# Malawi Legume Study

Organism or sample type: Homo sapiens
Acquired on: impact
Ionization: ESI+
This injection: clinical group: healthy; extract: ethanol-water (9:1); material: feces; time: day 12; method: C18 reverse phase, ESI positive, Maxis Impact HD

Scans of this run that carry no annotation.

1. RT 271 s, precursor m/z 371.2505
101.055 3
119.085 8
133.099 4
135.113 4
145.100 6
147.111 4
157.096 5
159.115 3
173.127 3
177.123 3
183.109 3
185.128 4
199.143 10
211.146 5
227.179 3
247.173 3
259.168 5
260.169 4
283.203 4
317.229 4
335.224 8
337.248 4
353.242 15
354.237 4
355.254 27
356.255 9
369.347 4
371.250 100

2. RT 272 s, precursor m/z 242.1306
83.049 5
132.970 5
139.006 6
141.056 6
144.093 5
145.095 8
151.068 5
160.081 5
163.942 5
170.074 9
177.081 6
178.089 6
185.050 5
185.073 5
189.065 10
191.095 12
196.085 6
203.055 5
203.099 5
206.107 10
212.155 5
215.117 11
221.068 5
224.117 56
233.088 5
233.125 100
233.242 5
242.130 75

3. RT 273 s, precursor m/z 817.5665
337.245 5
355.256 100
356.259 23
373.267 54
374.269 15
799.556 6
817.570 17

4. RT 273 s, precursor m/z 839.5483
355.256 13
356.259 7
431.269 100
432.271 27
433.275 4
449.279 7
839.549 24

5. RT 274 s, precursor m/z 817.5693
159.114 4
245.152 5
337.242 5
355.258 100
356.260 33
357.265 7
373.267 75
374.266 16
375.273 5
391.271 5
799.558 7
817.568 26

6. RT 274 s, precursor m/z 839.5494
355.262 5
431.193 5
431.269 100
432.272 27
450.278 5
632.914 6
837.254 15
839.551 26

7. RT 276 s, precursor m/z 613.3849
89.054 12
102.064 14
124.080 23
131.073 12
133.084 27
135.116 8
141.014 12
146.090 9
164.097 9
175.143 13
201.154 12
207.175 9
215.177 12
221.138 10
234.881 9
273.219 10
336.870 10
365.313 17
383.266 10
383.320 100
384.332 30
401.334 34
432.284 12
509.703 10
511.191 9
541.344 10
559.345 19
569.473 9

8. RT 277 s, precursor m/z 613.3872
75.044 10
87.040 16
89.061 13
102.070 13
124.081 11
133.085 30
144.074 11
161.113 10
177.113 16
192.089 13
243.147 14
257.221 29
259.883 12
263.174 12
265.172 15
301.051 10
337.103 17
355.341 13
365.316 31
366.321 12
383.323 100
384.328 19
401.338 45
402.335 10
413.233 18
419.345 10
431.236 18
587.226 13

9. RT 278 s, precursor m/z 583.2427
87.042 6
102.067 13
124.079 8
146.093 4
177.110 11
209.101 5
209.189 4
226.107 5
249.114 4
254.255 5
257.110 5
279.106 7
297.119 28
298.096 5
298.115 5
301.123 5
309.087 4
316.140 5
345.001 4
430.097 4
463.206 5
502.073 5
528.078 4
537.058 4
557.628 5
561.649 4
566.207 5
583.245 100

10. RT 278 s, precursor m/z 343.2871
81.067 6
84.960 6
85.025 26
123.072 6
137.091 6
144.098 13
147.077 10
157.009 6
159.077 5
159.195 8
163.081 6
177.039 12
183.174 17
194.963 7
210.986 10
212.051 8
222.189 10
240.227 100
241.236 33
243.102 12
279.002 7
279.097 9
288.995 7
307.018 10
323.168 6
329.282 8
341.142 6
341.243 6

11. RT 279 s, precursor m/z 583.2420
87.044 4
89.058 10
113.968 3
133.087 6
177.105 4
191.087 3
200.094 3
208.119 4
225.097 3
239.119 6
269.131 3
297.116 54
299.121 4
342.149 5
395.244 3
402.168 3
405.111 5
421.161 7
445.190 5
449.186 5
454.146 3
456.839 3
499.045 4
525.464 3
544.798 4
566.218 4
566.636 3
583.242 100

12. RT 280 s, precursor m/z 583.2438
89.060 20
133.087 10
144.060 5
147.094 7
177.052 4
177.109 9
195.109 7
204.951 4
210.110 6
227.139 5
228.790 4
244.138 4
275.164 5
279.114 6
297.118 42
298.117 7
299.136 4
343.149 5
360.901 4
379.192 5
443.470 5
465.208 10
492.886 4
506.192 5
548.111 5
563.920 6
564.596 5
583.243 100

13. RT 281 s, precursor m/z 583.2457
80.052 7
107.063 5
124.074 5
133.048 5
133.081 9
136.069 6
146.091 5
148.114 5
168.106 6
177.110 9
209.102 8
221.138 7
239.106 8
242.105 6
251.113 8
252.109 5
254.002 6
269.132 9
276.155 7
297.117 78
298.126 14
299.135 7
314.665 9
331.112 5
403.197 5
481.259 5
523.218 7
583.246 100

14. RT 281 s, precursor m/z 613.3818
91.859 12
121.093 14
124.078 16
133.085 32
139.056 10
141.015 29
145.095 10
146.089 10
166.090 17
177.112 14
188.103 11
193.114 10
199.120 11
215.969 11
217.151 12
349.053 13
365.311 11
383.326 100
384.329 42
385.332 10
395.211 11
401.335 45
402.333 16
413.226 15
431.241 13
491.179 14
493.195 12
511.195 19

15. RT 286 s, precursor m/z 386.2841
76.039 10
81.068 6
85.023 9
95.086 11
107.081 8
125.065 8
133.064 10
165.159 7
170.991 7
177.005 7
204.824 10
212.127 12
259.018 12
266.058 8
273.019 8
274.937 10
280.942 8
295.037 8
299.137 7
311.066 9
329.003 9
329.215 12
339.003 6
361.278 8
367.350 8
375.773 6
384.253 9
386.281 100

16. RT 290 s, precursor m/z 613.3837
124.079 6
127.110 10
133.094 6
141.015 16
159.028 8
177.157 5
189.162 5
203.184 5
215.174 8
255.214 6
365.316 31
366.316 6
383.272 8
383.326 100
384.327 24
401.333 15
402.336 10
511.190 4
559.351 9
577.365 15
595.372 9

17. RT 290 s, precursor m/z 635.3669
89.058 21
117.089 29
124.080 22
146.092 41
147.073 21
174.076 23
188.098 25
191.104 18
256.967 16
258.893 26
281.941 18
285.256 16
329.123 17
357.279 17
423.026 16
441.341 17
459.336 100
460.331 24
476.289 19
501.049 16
501.351 20
511.330 19
522.463 22
526.761 18
541.023 18
543.643 24
555.260 18
633.195 18

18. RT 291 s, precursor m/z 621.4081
125.989 7
245.935 13
246.915 13
247.927 23
267.947 7
269.934 8
274.923 8
285.951 8
287.942 15
290.928 7
291.930 12
309.946 11
311.942 8
329.950 8
331.948 20
336.951 22
351.949 12
371.954 6
373.960 8
393.958 17
395.958 8
413.962 11
415.971 8
475.985 20
477.977 16
539.998 51
558.010 16
621.412 100

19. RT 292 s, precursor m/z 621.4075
102.065 5
212.912 5
243.937 4
244.918 5
245.932 15
246.914 5
247.928 17
274.925 8
285.947 6
287.945 13
288.929 5
289.942 6
290.920 5
329.958 4
331.943 6
349.956 8
351.952 11
393.959 6
411.979 6
413.971 9
415.966 8
455.979 11
475.987 8
477.982 13
540.001 23
540.997 7
557.989 6
621.412 100

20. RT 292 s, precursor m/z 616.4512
119.001 24
119.088 25
121.095 24
125.987 40
133.082 41
152.066 25
169.974 28
215.126 26
224.061 29
263.939 27
270.002 27
271.918 24
291.931 43
311.939 28
331.945 41
332.936 32
351.954 25
365.314 58
373.955 26
383.326 100
393.976 30
413.731 25
425.995 30
475.996 32
490.828 30
511.192 30
512.205 24
540.007 69

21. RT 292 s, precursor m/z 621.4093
89.057 4
212.909 5
245.934 7
246.917 3
247.929 6
252.923 4
267.936 4
269.933 5
272.931 4
285.948 4
287.943 8
289.943 4
290.927 4
309.948 8
329.957 6
331.947 8
333.943 4
351.959 7
373.957 4
393.961 7
411.975 4
413.967 8
455.980 6
475.987 10
477.985 7
539.994 22
558.005 17
621.409 100

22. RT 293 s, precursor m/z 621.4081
102.068 11
124.079 7
186.966 6
226.972 7
227.921 8
245.932 20
247.926 12
248.910 7
250.906 6
269.930 10
287.944 21
288.924 7
289.940 17
290.925 12
291.936 6
329.952 6
331.948 28
332.928 7
351.952 10
391.968 10
393.962 17
413.965 9
455.979 8
475.981 11
477.988 15
539.997 33
558.006 9
621.407 100

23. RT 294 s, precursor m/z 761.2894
80.946 10
132.982 10
133.083 11
184.096 8
228.130 10
229.163 11
239.109 11
241.093 10
241.129 17
242.122 9
271.143 16
297.125 14
298.122 16
299.132 100
300.137 16
341.088 9
378.326 9
464.429 9
475.168 84
476.170 19
490.792 9
509.222 10
529.459 10
583.242 38
665.325 13
679.512 10
759.315 23
761.296 21

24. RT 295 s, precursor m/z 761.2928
213.027 6
229.153 6
241.130 7
253.132 8
271.142 5
284.125 8
297.118 18
299.007 6
299.136 46
300.136 13
393.968 7
443.021 6
458.298 5
458.373 5
475.164 100
476.092 5
476.167 29
542.635 6
583.241 19
584.244 13
637.061 6
645.119 10
671.264 6
700.046 7
743.667 6
759.194 7
759.272 23
761.288 15

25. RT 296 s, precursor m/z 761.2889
200.050 5
225.101 5
241.132 11
242.140 4
253.134 5
297.117 5
299.135 68
300.145 7
474.153 4
475.164 100
476.164 18
499.704 4
583.244 20
612.448 4
678.916 5
759.283 13

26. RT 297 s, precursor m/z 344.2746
76.005 6
85.027 38
95.015 10
95.084 5
114.099 5
147.042 6
155.101 5
163.070 4
183.170 8
195.014 4
201.184 5
214.054 6
217.044 5
222.184 6
240.233 4
271.129 7
280.142 6
285.200 12
287.842 5
290.147 6
301.163 7
313.119 6
318.076 7
324.168 5
328.318 5
335.673 6
342.252 11
344.275 100

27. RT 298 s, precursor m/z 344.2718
85.028 23
129.162 4
144.094 6
152.879 3
163.071 10
186.063 4
186.123 5
193.024 5
226.054 4
237.180 3
240.227 6
241.225 6
243.056 6
255.033 3
259.092 5
285.185 6
285.210 6
286.212 5
287.200 3
308.266 4
315.980 4
327.265 4
330.123 6
333.063 3
333.210 6
341.055 3
342.259 8
344.276 100

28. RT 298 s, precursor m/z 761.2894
120.077 4
224.021 4
225.134 4
241.131 26
242.958 4
254.143 4
297.112 8
299.135 100
300.136 11
313.049 4
339.133 5
385.341 5
422.467 6
475.160 80
476.156 19
477.169 7
583.243 15
584.250 7
633.300 4
688.529 5
690.583 6
759.278 5

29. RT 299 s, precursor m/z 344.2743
85.026 32
99.986 5
105.032 8
109.099 8
119.083 4
125.036 5
163.073 13
179.010 4
183.170 6
202.010 5
215.016 4
236.932 4
245.072 5
252.938 4
252.965 6
255.930 4
258.078 4
283.111 5
285.203 11
286.191 5
297.104 4
303.965 4
312.165 4
316.913 4
319.924 7
321.016 8
325.215 5
344.273 100

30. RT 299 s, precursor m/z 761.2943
98.932 4
219.142 5
241.132 10
271.134 7
297.122 7
299.133 70
300.134 9
457.137 6
475.165 100
476.172 20
511.262 5
583.253 7
589.813 4
686.678 5
739.074 6
759.276 9
761.284 15
